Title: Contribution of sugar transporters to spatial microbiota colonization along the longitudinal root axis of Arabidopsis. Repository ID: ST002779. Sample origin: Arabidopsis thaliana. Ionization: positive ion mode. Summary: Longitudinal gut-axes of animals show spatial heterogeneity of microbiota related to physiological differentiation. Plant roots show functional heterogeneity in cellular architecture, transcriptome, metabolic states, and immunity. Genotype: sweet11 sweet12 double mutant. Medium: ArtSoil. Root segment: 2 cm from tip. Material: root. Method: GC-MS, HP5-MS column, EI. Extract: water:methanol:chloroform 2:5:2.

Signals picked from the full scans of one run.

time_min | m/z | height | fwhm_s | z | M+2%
13.89 | 429.1 | 2.1e5 | 2 | 1 | -
13.89 | 355.1 | 1.2e5 | 2 | 1 | 24
13.89 | 221.1 | 1.0e5 | 2 | 1 | 14
13.89 | 341.0 | 7.7e4 | 2 | 1 | 23
13.89 | 431.1 | 6.3e4 | 2 | 1 | 12
13.89 | 207.0 | 4.5e4 | 2 | 1 | 13
13.89 | 401.0 | 3.5e4 | 2 | 1 | 27
13.89 | 295.1 | 1.8e4 | 2 | - | -
13.97 | 204.1 | 4.8e4 | 2 | 1 | 10
13.97 | 191.1 | 2.4e4 | 2 | 1 | 12
14.01 | 73.1 | 1.0e5 | 3 | 1 | -
14.01 | 273.1 | 1.8e5 | 2 | 1 | 11
14.01 | 347.1 | 4.3e4 | 2 | 1 | 20
14.01 | 375.1 | 4.1e4 | 2 | 1 | 18
14.01 | 363.2 | 4.1e4 | 2 | 1 | 16
14.01 | 211.0 | 2.4e4 | 2 | 1 | 18
14.01 | 465.2 | 1.9e4 | 2 | 1 | 21
14.08 | 258.2 | 2.4e4 | 2 | 1 | 8
14.29 | 73.1 | 1.0e5 | 3 | 1 | -
14.29 | 173.1 | 5.3e4 | 2 | 1 | 8
14.29 | 157.0 | 4.0e4 | 2 | 1 | 8
14.29 | 290.1 | 2.9e4 | 2 | 1 | 11
14.29 | 316.1 | 3.7e4 | 2 | 1 | 11
14.35 | 245.1 | 5.0e4 | 3 | 1 | 11
14.37 | 264.1 | 1.9e4 | 2 | 1 | 11
14.43 | 327.0 | 3.1e4 | 2 | 1 | 22
14.43 | 405.1 | 2.6e4 | 2 | - | -
14.53 | 217.1 | 4.1e4 | 2 | 1 | -
14.53 | 103.0 | 3.3e4 | 2 | 1 | -
14.53 | 307.1 | 3.1e4 | 2 | 1 | 16
14.59 | 205.1 | 4.4e4 | 2 | 1 | -
14.59 | 275.1 | 2.5e4 | 2 | - | -
14.59 | 292.1 | 2.1e4 | 2 | 1 | 13
14.59 | 217.1 | 6.1e4 | 3 | 1 | -
14.59 | 219.1 | 1.9e4 | 2 | - | -
14.59 | 117.0 | 1.8e4 | 2 | - | -
14.59 | 157.0 | 1.8e4 | 2 | - | -
14.60 | 73.1 | 3.3e5 | 2 | 1 | -
14.60 | 188.1 | 1.4e5 | 2 | - | -
14.60 | 187.1 | 1.1e5 | 2 | - | -
14.60 | 243.1 | 9.1e4 | 2 | 1 | 30
14.60 | 189.1 | 8.2e4 | 2 | - | -
14.60 | 201.1 | 5.6e4 | 2 | - | -
14.60 | 261.1 | 5.1e4 | 2 | 1 | 15
14.60 | 316.1 | 4.6e4 | 2 | - | -
14.60 | 146.1 | 3.9e4 | 2 | - | -
14.60 | 103.1 | 2.8e4 | 3 | 1 | -
14.60 | 131.0 | 2.6e4 | 2 | - | -
14.60 | 133.0 | 2.5e4 | 2 | - | -
14.60 | 190.1 | 2.4e4 | 2 | - | -
14.60 | 130.0 | 2.3e4 | 2 | - | -
14.60 | 172.1 | 2.2e4 | 2 | - | -
14.60 | 174.0 | 2.1e4 | 2 | - | -
14.60 | 317.1 | 1.9e4 | 2 | - | -
14.60 | 331.1 | 4.2e5 | 2 | 1 | 16
14.60 | 431.2 | 1.2e5 | 2 | 1 | 22
14.60 | 446.2 | 1.1e5 | 2 | 1 | 22
14.60 | 100.0 | 7.7e4 | 2 | - | -
14.60 | 171.1 | 4.4e4 | 2 | - | -
14.60 | 357.1 | 3.9e4 | 2 | 1 | 22
14.60 | 173.0 | 3.2e4 | 2 | - | -
14.60 | 356.1 | 3.1e4 | 1 | - | -
14.60 | 330.2 | 3.0e4 | 1 | - | -
14.60 | 258.1 | 2.3e4 | 2 | - | -
14.61 | 307.1 | 3.0e4 | 2 | 1 | 15
14.64 | 518.3 | 3.6e4 | 2 | 1 | 30
14.64 | 428.2 | 2.2e4 | 2 | 1 | 26
14.68 | 191.1 | 6.6e4 | 2 | 1 | 10
14.68 | 204.1 | 1.6e5 | 2 | - | -
14.75 | 131.0 | 7.0e4 | 3 | - | -
14.75 | 201.1 | 5.4e4 | 3 | - | -
14.75 | 300.1 | 4.0e4 | 2 | 1 | -
14.75 | 278.1 | 3.6e4 | 2 | - | -
14.75 | 210.1 | 2.8e4 | 2 | 1 | 13
14.75 | 145.0 | 2.2e4 | 2 | - | -
14.75 | 142.1 | 2.0e4 | 2 | - | -
14.75 | 319.2 | 3.5e6 | 2 | 1 | 15
14.75 | 205.1 | 2.3e6 | 2 | 1 | 10
14.75 | 73.1 | 1.5e6 | 2 | 1 | 9
14.75 | 147.1 | 1.3e6 | 3 | 1 | 10
14.75 | 160.1 | 1.2e6 | 2 | 1 | 5
14.75 | 217.1 | 9.5e5 | 2 | 1 | 10
14.75 | 103.1 | 3.8e5 | 2 | 1 | 17
14.75 | 157.1 | 3.4e5 | 2 | 1 | 11
14.75 | 229.1 | 3.1e5 | 2 | 1 | -
14.75 | 129.1 | 2.9e5 | 2 | - | -
14.75 | 117.0 | 2.5e5 | 2 | 1 | 9
14.75 | 189.1 | 2.3e5 | 2 | - | -
14.75 | 204.1 | 2.2e5 | 2 | - | -
14.75 | 133.0 | 2.0e5 | 2 | 1 | 8
14.75 | 291.1 | 1.4e5 | 2 | 1 | 19
14.75 | 307.1 | 1.4e5 | 2 | 1 | 13
14.75 | 191.1 | 1.2e5 | 2 | 1 | 9
14.75 | 231.1 | 1.2e5 | 2 | - | -
14.75 | 305.1 | 1.1e5 | 2 | - | -
14.75 | 364.2 | 1.1e5 | 2 | - | -
14.75 | 277.1 | 1.1e5 | 2 | - | -
14.75 | 89.0 | 8.4e4 | 2 | 1 | 6
14.75 | 274.1 | 8.2e4 | 2 | - | -
14.75 | 262.1 | 8.1e4 | 2 | 1 | 12
14.75 | 233.1 | 6.8e4 | 2 | - | -
14.75 | 216.1 | 6.6e4 | 2 | - | -
14.75 | 130.1 | 6.6e4 | 2 | - | -
14.75 | 190.1 | 5.9e4 | 2 | - | -
14.75 | 163.0 | 5.6e4 | 2 | 1 | 9
14.75 | 221.1 | 5.5e4 | 2 | 1 | 14
14.75 | 365.2 | 5.3e4 | 2 | - | -
14.75 | 306.1 | 4.7e4 | 2 | - | -
14.75 | 234.1 | 4.4e4 | 2 | - | -
14.75 | 143.0 | 4.1e4 | 2 | - | -
14.75 | 100.1 | 3.8e4 | 2 | - | -
14.75 | 232.1 | 3.7e4 | 2 | - | -
14.75 | 374.2 | 3.6e4 | 2 | 1 | -
14.75 | 246.1 | 3.5e4 | 2 | - | -
14.75 | 244.1 | 3.5e4 | 2 | - | -
14.75 | 101.0 | 3.5e4 | 2 | - | -
14.75 | 177.1 | 3.3e4 | 2 | 1 | 11
14.75 | 376.2 | 3.2e4 | 2 | 1 | 16
14.75 | 269.1 | 3.2e4 | 2 | - | -
14.75 | 203.1 | 3.1e4 | 2 | - | -
14.75 | 275.1 | 2.8e4 | 2 | - | -
14.75 | 343.1 | 2.6e4 | 2 | - | -
14.75 | 175.0 | 2.6e4 | 2 | 1 | -
14.75 | 173.1 | 2.6e4 | 2 | - | -
14.75 | 114.0 | 2.5e4 | 2 | - | -
14.75 | 102.1 | 2.3e4 | 2 | - | -
14.75 | 186.1 | 2.3e4 | 2 | - | -
14.75 | 276.1 | 2.3e4 | 2 | - | -
14.75 | 366.2 | 2.2e4 | 2 | 1 | 9
14.75 | 466.3 | 2.2e4 | 2 | 1 | 21
14.75 | 243.1 | 2.2e4 | 2 | - | -
14.75 | 172.1 | 2.2e4 | 2 | - | -
14.75 | 215.1 | 2.1e4 | 2 | - | -
14.75 | 464.2 | 1.9e4 | 2 | 1 | -
14.75 | 116.1 | 1.9e4 | 2 | - | -
14.80 | 174.1 | 8.8e4 | 2 | 1 | 9
14.80 | 317.2 | 6.0e4 | 2 | 1 | -
14.80 | 156.1 | 5.6e4 | 2 | - | -
14.91 | 73.1 | 4.1e5 | 2 | 1 | -
14.91 | 129.0 | 7.3e4 | 2 | - | -
14.91 | 117.0 | 5.6e4 | 2 | 1 | 14
14.91 | 89.0 | 2.7e4 | 2 | 1 | 11
14.91 | 191.1 | 2.4e4 | 2 | 1 | 11
14.91 | 131.0 | 2.2e4 | 3 | - | -
14.91 | 305.1 | 2.1e4 | 2 | - | -
14.91 | 319.2 | 6.8e5 | 2 | 1 | 15
14.91 | 205.1 | 4.7e5 | 2 | 1 | 11
14.91 | 147.1 | 3.8e5 | 3 | 1 | 10
14.91 | 160.1 | 2.0e5 | 2 | 1 | 5
14.91 | 217.1 | 1.8e5 | 2 | - | -
14.91 | 103.1 | 1.4e5 | 2 | 1 | 10
14.91 | 157.0 | 7.8e4 | 2 | 1 | 12
14.91 | 133.0 | 6.6e4 | 2 | 1 | 8
14.91 | 229.1 | 6.3e4 | 2 | - | -
14.91 | 189.0 | 5.2e4 | 2 | - | -
14.91 | 204.1 | 4.9e4 | 2 | - | -
14.91 | 233.1 | 3.2e4 | 2 | - | -
14.91 | 307.1 | 3.1e4 | 2 | 1 | 17
14.91 | 291.1 | 2.6e4 | 2 | 1 | 29
14.91 | 277.1 | 2.6e4 | 2 | - | -
14.91 | 235.1 | 1.8e4 | 2 | 1 | 12
14.91 | 230.1 | 1.8e4 | 2 | - | -
14.95 | 218.1 | 1.2e5 | 2 | 1 | 9
15.07 | 374.1 | 2.2e4 | 2 | 1 | 18
15.13 | 281.0 | 1.6e5 | 2 | 1 | 18
15.13 | 73.1 | 1.3e5 | 2 | 1 | -
15.13 | 221.1 | 9.6e4 | 2 | 1 | 15
15.13 | 429.1 | 7.8e4 | 2 | 1 | 30
15.13 | 503.2 | 7.5e4 | 2 | 1 | -
15.13 | 355.1 | 7.3e4 | 2 | 1 | 24
15.13 | 341.0 | 5.9e4 | 2 | 1 | 27
15.13 | 207.0 | 4.7e4 | 2 | 1 | 14
15.13 | 415.1 | 3.6e4 | 2 | 1 | 27
15.13 | 505.2 | 2.7e4 | 2 | 1 | 15
15.13 | 295.1 | 1.8e4 | 2 | 1 | 22
15.17 | 217.1 | 2.3e4 | 2 | 1 | 14
15.34 | 204.1 | 2.3e5 | 2 | 1 | 9
15.34 | 191.1 | 1.1e5 | 2 | 1 | 9
15.34 | 73.1 | 9.7e4 | 2 | 1 | -
15.34 | 217.1 | 8.0e4 | 2 | 1 | 13
15.44 | 293.2 | 5.3e4 | 2 | 1 | 8
15.55 | 73.1 | 7.3e4 | 3 | - | -
15.55 | 292.1 | 5.8e4 | 2 | 1 | 16
15.55 | 217.1 | 4.1e4 | 2 | 1 | 15
15.55 | 319.1 | 4.0e4 | 2 | 1 | 17
15.55 | 205.1 | 3.4e4 | 2 | 1 | -
15.55 | 305.1 | 2.7e4 | 2 | 1 | -
15.55 | 333.1 | 2.3e4 | 2 | 1 | 17
15.63 | 143.0 | 2.5e4 | 2 | - | -
15.64 | 313.3 | 9.9e5 | 2 | 1 | 7
15.64 | 117.0 | 7.1e5 | 2 | 1 | 5
15.64 | 73.1 | 3.9e5 | 2 | 1 | -
15.64 | 132.0 | 3.9e5 | 2 | - | -
15.64 | 75.0 | 3.0e5 | 2 | 1 | 6
15.64 | 129.0 | 2.8e5 | 2 | 1 | -
15.64 | 145.1 | 2.5e5 | 2 | 1 | -
15.64 | 131.0 | 1.1e5 | 2 | - | -
15.64 | 328.3 | 9.4e4 | 2 | 1 | 8
15.64 | 201.1 | 8.4e4 | 2 | 1 | 6
15.64 | 133.0 | 7.8e4 | 2 | - | -
